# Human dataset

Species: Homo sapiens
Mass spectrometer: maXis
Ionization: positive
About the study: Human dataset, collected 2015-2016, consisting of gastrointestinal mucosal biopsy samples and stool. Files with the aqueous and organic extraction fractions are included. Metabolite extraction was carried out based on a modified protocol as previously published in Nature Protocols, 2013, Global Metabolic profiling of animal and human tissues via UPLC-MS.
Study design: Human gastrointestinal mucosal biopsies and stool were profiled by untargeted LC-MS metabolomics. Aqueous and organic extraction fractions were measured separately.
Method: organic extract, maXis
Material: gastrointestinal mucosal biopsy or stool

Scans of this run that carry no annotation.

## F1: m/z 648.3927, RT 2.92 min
peak_mz = 102.0689 110.0727 111.0769 124.0798 130.0683 133.0884 134.0932 155.0964 159.0923 177.1156 201.1247 229.1540 230.1134 263.1402
Abund = 55 57 36 47 34 100 40 37 37 65 41 66 34 42

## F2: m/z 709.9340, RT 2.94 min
peak_mz = 129.1016 133.0844 186.1225 212.1014 214.1165 215.1179 244.1633 299.2047 325.1836 453.2407 524.2782 546.8377 547.3382 623.3447
Abund = 12 15 21 37 100 15 42 13 23 15 16 19 17 13

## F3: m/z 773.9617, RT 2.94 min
peak_mz = 120.0792 129.1025 157.0955 159.0899 212.1003 243.1075 244.1628 245.1610 297.1524 314.1825 325.1888 342.1740 437.2389 773.9576
Abund = 29 40 31 35 33 56 100 36 59 29 27 65 32 30

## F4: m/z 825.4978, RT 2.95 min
peak_mz = 129.0985 157.1294 159.0878 183.1470 200.1355 203.1329 227.1725 243.1321 263.1354 284.1230 325.1815 486.2481 487.2532 599.3353
Abund = 39 24 27 34 30 25 38 43 28 45 30 100 41 29

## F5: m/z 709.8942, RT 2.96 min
peak_mz = 129.0929 147.0656 186.1119 212.0884 214.1049 215.1061 244.1484 245.1578 325.1688 327.1851 412.2324 453.2148 524.2444 546.8079
Abund = 17 19 28 41 100 26 51 15 21 13 15 13 19 12

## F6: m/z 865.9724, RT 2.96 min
peak_mz = 185.1155 214.1041 244.1492 297.1360 313.1671 342.1555 370.1820 413.1918 438.2046 498.2706 524.2509 526.2662 639.3386 736.3936
Abund = 49 45 93 41 81 56 42 40 49 45 50 100 63 40

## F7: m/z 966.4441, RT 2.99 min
peak_mz = 200.0742 201.0935 244.1294 296.1520 314.1609 357.1945 385.1872 513.2242 524.2028 609.2456 623.2576 726.3038 839.3677 966.4427
Abund = 25 51 97 100 53 46 65 41 23 26 24 42 31 23

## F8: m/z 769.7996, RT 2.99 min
peak_mz = 120.0619 129.0832 136.0561 182.0543 201.0944 212.0717 219.1180 220.1210 233.1296 247.1066 283.0847 325.1422 543.7237 579.2350
Abund = 68 40 27 36 50 36 100 25 46 94 99 38 25 34

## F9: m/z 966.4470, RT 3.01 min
peak_mz = 183.0860 200.0727 201.0938 244.1294 296.1531 313.1409 314.1601 357.1965 385.1870 513.2277 623.2581 726.3033 839.3723 966.4472
Abund = 20 21 34 100 79 21 32 38 46 25 20 33 23 26

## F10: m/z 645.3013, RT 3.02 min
peak_mz = 173.1027 183.0863 184.0822 200.0729 201.0941 212.0714 226.1224 244.1296 280.1241 296.1525 299.1270 325.1377 342.1272 453.1755
Abund = 31 22 21 40 37 85 20 100 23 49 28 31 21 22

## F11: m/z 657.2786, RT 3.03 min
peak_mz = 120.0627 127.0673 143.0960 175.0639 201.0938 202.0518 203.0553 230.0429 246.0545 247.0927 260.0670 345.1430 349.0982 373.1336
Abund = 51 54 36 87 44 35 57 78 30 66 100 36 30 33

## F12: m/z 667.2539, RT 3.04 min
peak_mz = 104.0476 120.0731 127.0773 143.1066 144.0690 175.0787 177.0979 201.1099 203.0721 247.1119 260.0895 383.1253 383.1764 621.9897
Abund = 30 29 100 25 38 94 21 20 39 25 50 23 21 36

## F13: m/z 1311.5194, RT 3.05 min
peak_mz = 345.1744 361.1512 373.1620 449.1966 618.2238 650.2463 677.2611 705.2557 808.3218 835.3023 852.3183 951.3749 952.3723 1311.5168
Abund = 26 20 42 24 32 25 46 30 41 39 23 39 23 100

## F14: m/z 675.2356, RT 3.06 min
peak_mz = 102.0601 124.0718 133.0771 144.0669 146.0831 166.0789 175.0806 177.0989 188.0892 210.0994 215.1243 221.1250 672.6583 672.9932
Abund = 23 37 100 64 16 47 24 39 48 25 20 31 18 21

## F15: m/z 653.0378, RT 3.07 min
peak_mz = 102.0648 120.0769 124.0756 127.0814 129.0982 132.0953 133.0813 144.0704 146.0879 166.0829 175.0867 177.1064 247.1363 260.0974
Abund = 66 31 33 21 32 25 100 25 42 31 33 63 23 22

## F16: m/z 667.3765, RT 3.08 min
peak_mz = 102.0647 124.0760 129.0970 131.0661 133.0816 134.0861 146.0873 166.0821 168.0964 177.1056 221.1330 265.1576 358.1837 622.0060
Abund = 25 48 13 13 100 16 35 26 18 69 14 15 15 35

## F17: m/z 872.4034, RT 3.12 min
peak_mz = 127.0848 143.1162 175.0877 175.1170 203.0822 260.1030 261.1064 302.1490 345.1914 373.1848 451.2234 564.3054 793.3713 872.4000
Abund = 13 25 32 18 43 100 16 12 56 32 18 18 20 13

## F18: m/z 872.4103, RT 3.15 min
peak_mz = 104.0533 127.0866 143.1173 175.0887 175.1185 203.0829 246.0897 260.1055 261.1083 302.1515 345.1936 373.1888 451.2284 564.3105
Abund = 11 22 34 28 19 49 12 100 11 16 44 26 20 18

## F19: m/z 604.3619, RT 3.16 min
peak_mz = 102.0665 124.0796 133.0860 144.0759 146.0930 159.0949 166.0867 174.0729 177.1108 178.1172 184.0715 201.1216 221.1373 283.1754
Abund = 47 42 100 36 45 13 27 19 82 14 13 14 23 13

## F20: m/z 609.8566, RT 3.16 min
peak_mz = 102.0669 117.0900 124.0792 133.0849 134.0882 144.0778 146.0920 155.0985 166.0887 168.1084 177.1111 188.1017 199.0933 221.1347
Abund = 57 9 41 100 10 13 23 18 14 9 47 7 9 10

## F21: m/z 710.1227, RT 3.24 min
peak_mz = 102.0591 124.0708 131.0606 133.0755 134.0788 144.0661 146.0829 155.0877 157.0747 168.0945 177.0984 190.1027 210.1018 221.1208
Abund = 43 40 9 100 6 13 27 17 5 9 42 6 6 14

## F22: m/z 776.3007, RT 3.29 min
peak_mz = 102.0788 117.1037 124.0934 131.0852 133.1002 144.0922 146.1095 155.1154 166.1081 168.1254 175.1135 177.1310 190.1403 221.1612
Abund = 27 6 32 6 100 8 24 17 8 7 9 41 6 11

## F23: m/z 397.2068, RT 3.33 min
peak_mz = 115.9472 169.0465 178.0632 204.0136 205.0160 206.0105 220.0059 221.0627 222.0047 223.0116 267.9658 268.9745 269.9709 298.9492
Abund = 14 47 11 69 11 34 100 10 14 13 24 21 16 10

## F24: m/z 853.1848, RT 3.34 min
peak_mz = 102.0577 124.0696 131.0591 133.0737 144.0632 146.0793 155.0848 166.0748 168.0907 175.0801 177.0953 178.0989 199.1073 221.1177
Abund = 36 33 11 100 13 41 20 11 16 14 69 9 11 15

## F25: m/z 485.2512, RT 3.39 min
peak_mz = 102.0579 133.0743 137.0497 138.0187 139.0370 147.0276 152.0456 174.0585 177.0949 189.0269 218.0791 240.0905 251.0593 321.0899
Abund = 100 82 30 41 26 40 50 28 47 28 28 24 25 25

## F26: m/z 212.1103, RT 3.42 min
peak_mz = 97.9846 103.0415 105.0591 106.0608 133.0501 133.0861 134.0531 134.0673 145.0188 145.0389 171.1065 189.0012 190.0119 207.0121
Abund = 14 19 39 18 100 13 18 17 72 22 12 60 11 48

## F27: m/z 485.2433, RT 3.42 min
peak_mz = 102.0569 124.0658 133.0525 133.0716 155.0813 174.0567 177.0938 181.0729 207.0090 221.1082 225.0215 243.0282 331.1828 339.0522
Abund = 20 27 20 93 19 26 76 27 85 19 100 45 21 25

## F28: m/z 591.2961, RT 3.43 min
peak_mz = 102.0559 124.0677 133.0716 144.0613 146.0784 152.0427 160.0280 166.0725 177.0936 188.0830 190.0989 196.0639 210.0933 221.1158
Abund = 47 49 100 45 46 24 18 42 76 21 16 19 21 19

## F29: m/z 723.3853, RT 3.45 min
peak_mz = 117.0816 124.0724 133.0758 144.0660 146.0833 166.0780 174.0581 177.0988 188.0889 199.0821 210.1024 232.1144 254.1240 262.1033
Abund = 20 42 76 100 35 55 25 87 52 21 31 35 30 21

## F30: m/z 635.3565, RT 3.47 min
peak_mz = 102.0623 124.0750 126.0374 133.0800 144.0691 146.0878 166.0818 168.0997 177.1034 188.0933 221.1269 232.1157 251.0701 254.1353
Abund = 39 51 23 100 94 22 46 27 87 58 34 23 29 23

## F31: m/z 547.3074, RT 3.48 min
peak_mz = 102.0635 124.0757 131.0533 133.0796 144.0708 146.0869 147.0297 174.0646 177.1036 196.0790 210.1072 221.1308 233.0549 437.2191
Abund = 65 52 30 100 33 75 22 33 92 29 29 24 23 22

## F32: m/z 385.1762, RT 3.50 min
peak_mz = 121.0600 123.0405 133.0646 163.0683 179.1002 181.0803 183.0599 184.0726 197.0739 206.0026 207.0274 255.1149 255.1465 256.1175
Abund = 24 23 13 15 27 19 41 11 29 11 13 100 12 15

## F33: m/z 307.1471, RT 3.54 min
peak_mz = 105.0753 123.0414 133.0976 137.0577 137.0954 146.0727 151.0743 164.0751 179.1038 180.1069 194.0851 220.0105 223.8809 225.0483
Abund = 10 35 23 90 13 14 24 18 100 26 11 13 11 12

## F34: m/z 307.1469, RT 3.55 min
peak_mz = 109.0689 123.0419 124.0481 133.0968 137.0577 137.0924 151.0715 151.1075 161.0934 165.0938 179.1033 180.1093 193.0813 207.0284
Abund = 11 21 19 14 51 15 11 11 19 14 100 14 25 13

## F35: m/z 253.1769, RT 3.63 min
peak_mz = 93.0679 115.9621 118.9588 121.1035 131.0815 161.0977 167.1069 169.0526 174.9519 187.0376 188.0421 209.0871 222.0109 253.1771
Abund = 7 16 6 7 7 8 8 7 7 8 9 7 7 100

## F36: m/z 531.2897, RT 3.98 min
peak_mz = 133.0667 152.0524 177.1118 257.0682 261.0964 265.1494 277.1414 278.1470 295.1620 307.0161 309.8263 331.0193 348.1571 407.2643
Abund = 10 9 13 9 9 8 100 10 10 8 10 10 8 8

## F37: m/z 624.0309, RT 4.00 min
peak_mz = 331.9520 351.9588 393.9696 413.9750 415.9703 455.9851 457.9812 475.9921 477.9878 540.0043 541.0087 558.0135 622.0282 624.0314
Abund = 2 1 3 2 2 3 1 3 5 12 2 4 100 2

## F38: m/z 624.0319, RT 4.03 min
peak_mz = 331.9513 351.9586 393.9692 413.9761 415.9711 455.9855 457.9820 475.9924 477.9884 540.0045 541.0053 558.0151 622.0284 624.0312
Abund = 2 2 4 2 2 3 1 4 5 14 2 5 100 2

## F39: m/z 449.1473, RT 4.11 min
peak_mz = 133.0643 147.1204 151.0160 163.0159 175.0168 207.0628 239.0471 260.9908 261.1061 307.0162 337.0227 338.0278 393.0862 394.0834
Abund = 39 9 10 26 13 7 8 7 7 7 100 19 66 15

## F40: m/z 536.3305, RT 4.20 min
peak_mz = 73.9498 85.8663 104.1089 124.0572 133.0661 184.0720 187.0865 212.9881 241.0527 258.1433 311.9149 475.0280 475.2286 534.3086
Abund = 14 13 18 14 14 100 15 13 13 21 14 18 13 17

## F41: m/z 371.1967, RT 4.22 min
peak_mz = 159.0216 166.9501 194.9402 212.9500 215.0828 217.0939 235.1237 237.1020 253.1350 255.1109 271.1435 272.1473 329.2121 371.1969
Abund = 27 10 25 8 55 11 10 12 10 16 100 12 10 94

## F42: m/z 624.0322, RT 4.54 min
peak_mz = 289.9410 331.9524 351.9596 393.9689 413.9749 415.9711 455.9857 475.9922 477.9880 540.0050 541.0070 558.0146 622.0284 624.0314
Abund = 1 2 1 3 2 2 3 3 4 12 2 4 100 3

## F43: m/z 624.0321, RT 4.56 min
peak_mz = 289.9428 331.9533 351.9597 393.9698 413.9764 415.9706 455.9868 475.9922 477.9877 540.0046 541.0068 558.0143 622.0287 624.0307
Abund = 1 2 2 4 2 2 2 3 5 12 2 4 100 2

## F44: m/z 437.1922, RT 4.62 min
peak_mz = 83.9323 104.1043 135.0297 144.0451 226.0661 233.1228 252.9418 307.1520 307.8212 309.1605 391.1839 396.7350 413.0289 437.1916
Abund = 2 3 2 2 2 2 2 2 2 2 2 2 2 100

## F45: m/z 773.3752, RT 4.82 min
peak_mz = 101.0590 175.0143 231.0780 232.0789 275.0668 331.1296 332.1337 333.1350 387.1923 388.1946 389.1978
Abund = 1 7 5 1 8 100 17 2 81 14 3

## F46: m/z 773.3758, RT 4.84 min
peak_mz = 133.0621 175.0159 184.0693 227.0455 231.0772 275.0681 331.1288 332.1322 333.1385 387.1921 388.1959 389.2007 437.0243 437.1870
Abund = 3 11 4 3 11 13 100 20 3 58 15 3 3 4

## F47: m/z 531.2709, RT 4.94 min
peak_mz = 103.0533 104.0602 107.0839 111.0435 117.0677 118.0859 119.0850 120.0875 129.0530 133.0638 135.0793 136.0826 263.1254 264.1281
Abund = 2 2 5 2 2 4 100 10 3 17 10 2 10 2

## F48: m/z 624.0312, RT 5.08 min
peak_mz = 289.9426 290.9263 331.9525 393.9700 413.9759 415.9712 455.9858 475.9920 477.9876 540.0047 541.0071 558.0146 622.0285 624.0312
Abund = 1 1 1 3 2 2 3 3 5 12 1 4 100 2

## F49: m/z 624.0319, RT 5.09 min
peak_mz = 289.9419 331.9533 351.9596 393.9697 413.9755 415.9717 455.9861 475.9922 477.9870 540.0049 541.0067 558.0149 622.0290 624.0314
Abund = 1 1 2 3 2 2 3 3 5 13 2 4 100 2

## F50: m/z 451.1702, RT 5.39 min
peak_mz = 152.0574 154.9437 184.0712 216.0598 245.2310 254.0559 276.8371 277.0852 278.9664 299.1713 311.2593 312.2594 326.1369 451.1711
Abund = 17 13 18 16 13 13 12 12 13 13 52 14 15 100

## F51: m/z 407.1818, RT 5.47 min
peak_mz = 141.9691 161.1331 165.0883 168.9596 184.0735 215.0821 229.1190 232.1316 240.1018 248.9586 289.8926 306.0036 333.9879 407.1805
Abund = 13 11 14 12 22 13 11 11 12 19 11 11 14 100

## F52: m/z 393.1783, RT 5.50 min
peak_mz = 107.0844 109.0973 158.9739 167.9792 185.0786 189.0083 238.0870 267.9762 276.9841 297.0571 311.9608 335.1523 353.1629 393.1761
Abund = 12 13 14 16 15 13 12 15 17 13 13 15 13 100

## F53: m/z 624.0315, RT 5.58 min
peak_mz = 289.9432 331.9531 351.9579 393.9694 413.9744 415.9705 455.9856 475.9913 477.9888 540.0041 541.0063 558.0149 622.0282 624.0307
Abund = 1 2 2 4 2 2 3 3 5 13 2 4 100 2

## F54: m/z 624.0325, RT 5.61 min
peak_mz = 269.9358 331.9539 351.9597 393.9699 413.9759 415.9722 455.9862 475.9923 477.9875 540.0045 541.0068 558.0146 622.0284 624.0336
Abund = 1 2 2 3 3 2 3 4 6 14 2 4 100 3

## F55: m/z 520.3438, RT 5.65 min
peak_mz = 104.1073 105.1095 124.9998 166.0624 184.0750 185.0762 186.0772 258.1095 337.2730 443.2544 502.3283 503.3296 520.3399
Abund = 35 2 14 4 100 10 2 4 5 1 7 1 24

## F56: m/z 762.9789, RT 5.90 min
peak_mz = 104.1068 184.0733 313.2733 459.2464 478.3288 479.3331 485.7755 486.2785 496.3372 515.3132 515.8149 516.3120 518.3211 762.9773
Abund = 100 23 9 25 26 10 10 12 9 37 29 9 21 12

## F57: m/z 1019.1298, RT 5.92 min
peak_mz = 104.1066 184.0732 378.9871 459.2479 460.2489 478.3271 496.3384 497.3420 498.3437 518.3189 519.3234 520.3300 673.2435 991.6694
Abund = 31 32 7 4 4 10 100 29 6 10 10 5 8 6

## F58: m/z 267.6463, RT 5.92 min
peak_mz = 104.1082 112.9904 118.9202 119.0956 124.9990 131.0030 136.9312 154.9398 162.9470 170.9163 172.9519 184.0717 185.0748 198.9690
Abund = 57 53 52 21 35 30 87 21 48 21 30 100 20 41

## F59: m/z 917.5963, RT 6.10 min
peak_mz = 216.0616 266.2832 284.2934 308.2938 339.2886 340.2917 419.2533 420.2864 438.2965 439.2993 462.2965 480.3075 481.3109 482.3610
Abund = 8 15 12 9 100 21 8 8 63 14 31 97 21 10

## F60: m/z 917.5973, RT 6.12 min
peak_mz = 155.0096 216.0635 266.2835 284.2938 308.2920 339.2885 340.2924 419.2528 420.2852 438.2958 439.3019 462.2955 480.3072 481.3087
Abund = 7 7 15 10 12 100 25 9 9 73 17 30 92 22
